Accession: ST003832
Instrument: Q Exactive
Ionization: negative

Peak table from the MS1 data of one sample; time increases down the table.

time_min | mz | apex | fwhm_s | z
2.72 | 151.040 | 4.0e4 | 44 | -
2.72 | 555.067 | 3.8e4 | 36 | -
2.74 | 272.042 | 4.8e5 | 29 | 1
2.74 | 466.089 | 1.9e5 | 30 | -
2.74 | 394.105 | 8.1e4 | 48 | -
2.74 | 266.067 | 8.0e4 | 22 | -
2.74 | 433.081 | 6.7e4 | 35 | -
2.74 | 396.105 | 4.9e4 | 35 | 1
2.74 | 567.100 | 4.3e4 | 33 | -
2.74 | 696.167 | 4.2e4 | 12 | 1
2.74 | 449.076 | 2.0e5 | 27 | 1
2.74 | 957.206 | 1.4e5 | 27 | 1
2.74 | 483.396 | 5.0e4 | 9 | -
2.74 | 172.992 | 4.8e4 | 35 | -
2.74 | 925.176 | 4.3e4 | 23 | -
2.76 | 473.073 | 1.2e5 | 42 | -
2.77 | 75.009 | 1.9e5 | 20 | -
2.77 | 483.088 | 1.4e5 | 29 | -
2.77 | 260.531 | 8.0e4 | 24 | 2
2.77 | 956.209 | 6.1e4 | 33 | -
2.77 | 153.031 | 5.8e4 | 36 | -
2.77 | 308.026 | 5.6e4 | 28 | -
2.79 | 240.029 | 4.1e4 | 21 | -
2.79 | 101.061 | 2.2e5 | 42 | -
2.79 | 186.041 | 1.5e5 | 44 | -
2.79 | 184.026 | 4.7e4 | 41 | -
2.79 | 232.047 | 4.3e4 | 29 | -
2.82 | 145.034 | 2.0e5 | 33 | -
2.82 | 190.055 | 1.2e5 | 24 | -
2.82 | 85.013 | 7.3e4 | 24 | -
2.84 | 393.086 | 5.9e4 | 29 | -
2.84 | 254.698 | 4.9e4 | 30 | -
2.84 | 102.020 | 1.2e5 | 33 | -
2.87 | 395.101 | 3.1e5 | 69 | -
2.87 | 896.186 | 8.7e4 | 26 | -
2.87 | 169.062 | 7.3e4 | 38 | -
2.87 | 527.069 | 7.1e4 | 20 | 1
2.87 | 417.085 | 5.6e4 | 25 | -
2.87 | 100.041 | 5.4e4 | 26 | -
2.87 | 419.085 | 3.9e4 | 7 | -
2.87 | 423.126 | 3.9e4 | 30 | -
2.89 | 897.183 | 2.1e5 | 20 | 1
2.89 | 928.212 | 1.6e5 | 21 | -
2.89 | 157.015 | 6.3e4 | 26 | -
2.89 | 423.066 | 4.1e4 | 13 | -
2.91 | 390.074 | 2.3e5 | 37 | -
2.91 | 548.107 | 5.3e4 | 36 | 1
2.92 | 929.208 | 3.3e5 | 23 | 1
2.92 | 869.189 | 2.9e5 | 23 | 1
2.92 | 418.081 | 2.2e5 | 23 | -
2.92 | 868.192 | 1.5e5 | 18 | -
2.92 | 915.193 | 1.1e5 | 47 | 1
2.92 | 445.078 | 1.1e5 | 26 | -
2.92 | 168.031 | 6.7e4 | 62 | -
2.92 | 507.078 | 6.3e4 | 20 | -
2.94 | 131.035 | 2.2e5 | 35 | -
2.94 | 206.039 | 1.3e5 | 36 | -
2.94 | 103.004 | 7.6e4 | 15 | -
2.94 | 112.004 | 5.8e4 | 41 | -
2.94 | 158.010 | 4.0e4 | 35 | -
2.97 | 914.196 | 6.5e4 | 26 | -
2.97 | 183.030 | 4.9e4 | 30 | -
2.97 | 130.015 | 4.1e4 | 39 | -
2.99 | 439.091 | 1.1e5 | 35 | -
2.99 | 367.089 | 1.3e5 | 24 | -
2.99 | 143.035 | 1.1e5 | 44 | -
2.99 | 98.967 | 3.8e4 | 14 | -
3.02 | 166.055 | 5.1e5 | 133 | 1
3.02 | 419.065 | 4.8e5 | 33 | 1
3.02 | 353.050 | 1.9e5 | 24 | 1
3.02 | 172.958 | 1.1e5 | 61 | -
3.02 | 418.069 | 1.0e5 | 30 | -
3.02 | 309.010 | 8.7e4 | 29 | -
3.02 | 231.032 | 8.1e4 | 5 | -
3.02 | 214.036 | 5.1e4 | 24 | -
3.02 | 155.047 | 5.0e4 | 32 | -
3.02 | 134.048 | 4.4e4 | 51 | -
3.06 | 379.053 | 9.6e4 | 30 | 1
3.06 | 566.127 | 5.7e4 | 36 | -
3.07 | 105.019 | 3.6e5 | 99 | -
3.07 | 196.062 | 1.4e5 | 23 | -
3.07 | 114.936 | 7.0e4 | 48 | -
3.07 | 176.039 | 6.3e4 | 24 | -
3.07 | 564.127 | 5.7e4 | 29 | -
3.07 | 132.930 | 5.7e4 | 48 | -
3.07 | 203.068 | 4.0e4 | 30 | -
3.10 | 187.025 | 4.6e5 | 33 | -
3.10 | 244.047 | 3.7e5 | 24 | 1
3.10 | 103.004 | 3.1e5 | 6 | -
3.10 | 565.124 | 2.6e5 | 34 | -
3.10 | 238.073 | 2.4e5 | 21 | -
3.10 | 254.079 | 4.6e4 | 24 | -
3.10 | 204.982 | 4.4e4 | 15 | -
3.10 | 174.013 | 3.9e4 | 44 | -
3.11 | 283.058 | 7.1e4 | 21 | -
3.11 | 257.031 | 5.2e4 | 15 | -
3.12 | 130.931 | 1.2e5 | 50 | -
3.14 | 641.159 | 4.7e4 | 11 | 1
3.15 | 174.041 | 3.0e5 | 35 | 1
3.15 | 186.017 | 5.9e4 | 15 | -
3.15 | 140.036 | 4.5e4 | 39 | -
3.15 | 362.091 | 4.0e4 | 9 | -
3.15 | 146.046 | 3.8e4 | 39 | -
3.17 | 127.004 | 2.0e5 | 8 | -
3.17 | 307.085 | 1.6e5 | 12 | 1
3.17 | 119.035 | 1.3e5 | 27 | -
3.17 | 434.076 | 7.6e4 | 12 | -
3.17 | 218.031 | 6.6e4 | 27 | -
3.17 | 306.089 | 4.8e4 | 12 | -
3.17 | 438.095 | 4.3e4 | 23 | -
3.17 | 199.073 | 4.0e4 | 27 | -
3.19 | 256.047 | 6.6e4 | 54 | -
3.20 | 253.020 | 9.2e4 | 18 | -
3.20 | 434.063 | 7.8e4 | 27 | -
3.20 | 159.030 | 4.9e4 | 57 | -
3.20 | 381.075 | 4.7e4 | 21 | -
3.20 | 142.015 | 4.6e4 | 39 | -
3.20 | 239.076 | 4.1e4 | 10 | -
3.22 | 809.165 | 4.1e4 | 17 | -
3.25 | 188.021 | 1.6e5 | 32 | -
3.25 | 365.037 | 9.6e4 | 38 | -
3.25 | 182.046 | 6.8e4 | 24 | -
3.25 | 183.078 | 5.1e4 | 33 | -
3.25 | 235.047 | 4.6e4 | 9 | -
3.25 | 72.017 | 4.3e4 | 32 | -
3.27 | 378.074 | 3.5e5 | 26 | -
3.27 | 406.069 | 3.3e5 | 18 | -
3.27 | 435.060 | 3.3e5 | 23 | 1
3.27 | 334.084 | 1.4e5 | 9 | -
3.27 | 390.086 | 8.8e4 | 21 | 1
3.27 | 469.118 | 4.6e4 | 15 | -
3.27 | 116.007 | 6.0e4 | 41 | -
3.30 | 203.037 | 7.2e4 | 88 | -
3.32 | 202.012 | 3.6e5 | 24 | -
3.32 | 87.045 | 1.5e5 | 42 | -
3.32 | 135.057 | 1.0e5 | 50 | -
3.32 | 88.988 | 9.5e4 | 69 | -
3.32 | 436.092 | 8.5e4 | 41 | -
3.32 | 145.021 | 7.4e4 | 12 | -
3.32 | 145.020 | 5.4e4 | 12 | -
3.32 | 151.052 | 4.6e4 | 38 | -
3.32 | 157.015 | 3.9e4 | 9 | -
3.32 | 325.005 | 3.9e4 | 27 | -
3.32 | 124.041 | 3.8e4 | 54 | -
3.35 | 425.058 | 4.8e5 | 18 | 1
3.35 | 127.004 | 4.7e5 | 27 | -
3.35 | 228.052 | 3.2e5 | 26 | -
3.35 | 408.069 | 2.0e5 | 18 | 1
3.35 | 222.034 | 2.0e5 | 21 | -
3.35 | 189.005 | 1.9e5 | 27 | -
3.35 | 451.057 | 1.7e5 | 18 | -
3.35 | 269.031 | 1.6e5 | 26 | -
3.35 | 208.986 | 1.3e5 | 63 | -
3.35 | 111.057 | 1.3e5 | 21 | -
3.35 | 121.041 | 1.0e5 | 38 | -
3.35 | 145.009 | 9.0e4 | 12 | -
3.35 | 168.067 | 8.8e4 | 23 | -
3.35 | 220.047 | 7.7e4 | 24 | -
3.35 | 145.009 | 6.8e4 | 12 | -
3.35 | 123.902 | 6.7e4 | 47 | -
3.35 | 126.020 | 4.5e4 | 59 | -
3.35 | 137.036 | 4.3e4 | 121 | -
3.35 | 450.059 | 4.2e4 | 18 | -
3.35 | 266.016 | 4.0e4 | 11 | -
3.37 | 385.064 | 1.9e5 | 26 | -
3.37 | 443.069 | 5.3e4 | 18 | -
3.37 | 236.005 | 1.2e5 | 59 | -
3.37 | 154.015 | 7.0e4 | 59 | -
3.37 | 316.068 | 6.6e4 | 33 | -
3.37 | 152.036 | 6.2e4 | 80 | -
3.37 | 185.057 | 5.9e4 | 39 | -
3.37 | 169.015 | 5.5e4 | 48 | -
3.37 | 229.036 | 5.2e4 | 21 | -
3.37 | 145.061 | 4.7e4 | 18 | -
3.37 | 94.030 | 4.4e4 | 11 | -
3.37 | 243.063 | 3.8e4 | 26 | -
3.40 | 258.062 | 1.2e5 | 26 | 1
3.40 | 386.067 | 4.3e4 | 15 | -
3.42 | 212.057 | 1.9e5 | 29 | -
3.42 | 129.016 | 4.9e4 | 9 | -
3.42 | 359.044 | 4.2e4 | 17 | -
3.45 | 348.063 | 9.1e4 | 19 | -
3.45 | 320.068 | 4.7e4 | 27 | -
3.45 | 223.035 | 4.6e4 | 17 | -
3.47 | 275.041 | 1.4e5 | 43 | -
3.47 | 183.013 | 4.1e4 | 26 | -
3.47 | 129.024 | 4.0e4 | 15 | -
3.50 | 83.014 | 2.8e5 | 80 | -
3.50 | 129.015 | 4.7e4 | 14 | -
3.52 | 469.116 | 8.9e4 | 8 | -
3.52 | 268.047 | 2.1e5 | 36 | -
3.52 | 321.064 | 1.9e5 | 30 | -
3.52 | 334.084 | 1.2e5 | 3 | -
3.52 | 809.165 | 8.1e4 | 12 | -
3.52 | 203.003 | 7.3e4 | 18 | -
3.52 | 144.968 | 3.9e4 | 24 | -
3.54 | 266.999 | 4.1e4 | 28 | -
3.55 | 478.102 | 7.1e4 | 85 | -
3.55 | 131.024 | 6.8e4 | 55 | -
3.55 | 145.021 | 6.2e4 | 24 | -
